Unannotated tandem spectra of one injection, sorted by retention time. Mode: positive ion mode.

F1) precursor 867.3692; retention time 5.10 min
348.9381:2 399.2561:2 435.8018:2 437.1915:5 453.1633:100 454.1671:37 455.1673:13 456.1689:3 604.5553:2

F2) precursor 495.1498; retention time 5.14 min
80.9299:9 105.0510:9 119.0807:10 159.0946:11 194.0940:9 224.0091:10 235.1261:9 254.9293:9 259.0819:10 270.9488:9 285.7130:9 303.1455:9 307.1042:10 434.2637:11 437.1893:100 438.1952:19 439.2000:21 440.3038:11

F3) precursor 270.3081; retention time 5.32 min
133.8879:8 148.0780:6 148.9429:8 151.1346:11 156.1579:11 158.1777:63 158.9141:4 159.1828:19 159.2075:7 160.8422:4 170.0809:8 183.1598:9 212.8595:6 230.1262:4 251.1629:4 270.3094:100

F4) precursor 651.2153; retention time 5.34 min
131.0869:11 134.9644:12 205.1145:10 219.1637:28 277.1688:11 289.0088:11 305.2127:10 306.9022:12 337.0987:100 337.1389:21 338.1045:10 351.2072:10 355.0737:12 398.8036:11 418.0625:12 438.1956:11 463.0402:12 575.3412:10

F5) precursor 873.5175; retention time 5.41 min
305.1980:8 310.8992:7 335.1461:24 336.1629:9 353.1634:19 415.3395:8 539.2650:22 579.3359:9 579.3704:7 580.3635:7 595.3295:100 596.3323:65 597.0275:7 597.3373:9 613.3377:13 614.3422:9 615.3458:9 644.3054:8

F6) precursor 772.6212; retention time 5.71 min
168.1444:12 183.0521:13 184.0621:100 185.0610:12 186.0647:12 284.2296:10 301.0826:10 310.8641:11 359.1270:10 423.2241:10 445.2774:10 462.2704:13 477.0035:10 490.6590:11 523.1985:10 556.1682:11 711.5243:11 730.0110:13

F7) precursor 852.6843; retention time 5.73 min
126.0442:10 133.0747:8 150.9635:7 184.0606:100 185.0696:11 286.0221:10 308.8659:11 364.9293:8 420.1012:7 429.2531:7 515.2939:7 560.1320:8 638.1087:10 766.6111:10 807.9958:13 808.1815:10 850.6116:12 852.6843:20

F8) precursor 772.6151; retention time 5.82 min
86.0896:13 132.9691:13 184.0628:100 185.0684:16 215.0692:12 296.7891:10 304.8121:17 313.9487:16 339.2067:11 367.8474:10 377.1784:13 421.2316:14 510.8893:11 536.1358:12 547.3328:12 580.7026:10 748.3749:10 772.6262:16

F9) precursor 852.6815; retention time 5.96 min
123.0004:10 184.0619:100 185.0653:20 217.1123:9 254.0539:12 283.1013:9 311.2849:11 315.1726:10 335.7670:9 454.7956:11 539.1143:14 542.8224:10 653.8419:9 736.5192:10 782.8395:10 808.0084:12 848.5548:9 852.6843:12

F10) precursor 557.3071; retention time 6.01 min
107.0700:7 112.9058:7 139.9361:7 140.8879:7 149.0105:11 162.0371:7 163.9051:8 279.1483:81 280.1504:13 280.2056:9 284.2232:7 284.8805:8 301.1329:100 302.1361:23 380.0573:8 387.1942:8 395.2509:8 441.8239:8

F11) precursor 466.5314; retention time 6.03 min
85.0835:12 133.0496:11 134.0076:13 134.1158:15 146.0263:9 187.0874:11 189.1488:10 190.1070:11 194.0525:9 215.9831:9 242.2794:9 251.0275:10 255.0531:10 270.1444:10 272.1454:10 282.0654:11 285.0749:10 466.5331:100

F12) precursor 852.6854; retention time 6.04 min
124.9840:12 167.0301:12 184.0625:100 185.0664:28 216.9162:16 313.0070:13 332.9680:17 358.9351:11 437.1768:14 450.8278:12 476.2095:12 502.3041:12 514.7798:12 556.9657:12 566.7620:12 795.6180:16 808.0055:17 852.6894:29

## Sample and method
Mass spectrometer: maXis
Method: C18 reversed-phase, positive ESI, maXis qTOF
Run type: blank
Study: Cross Sectional CF Sputum Samples
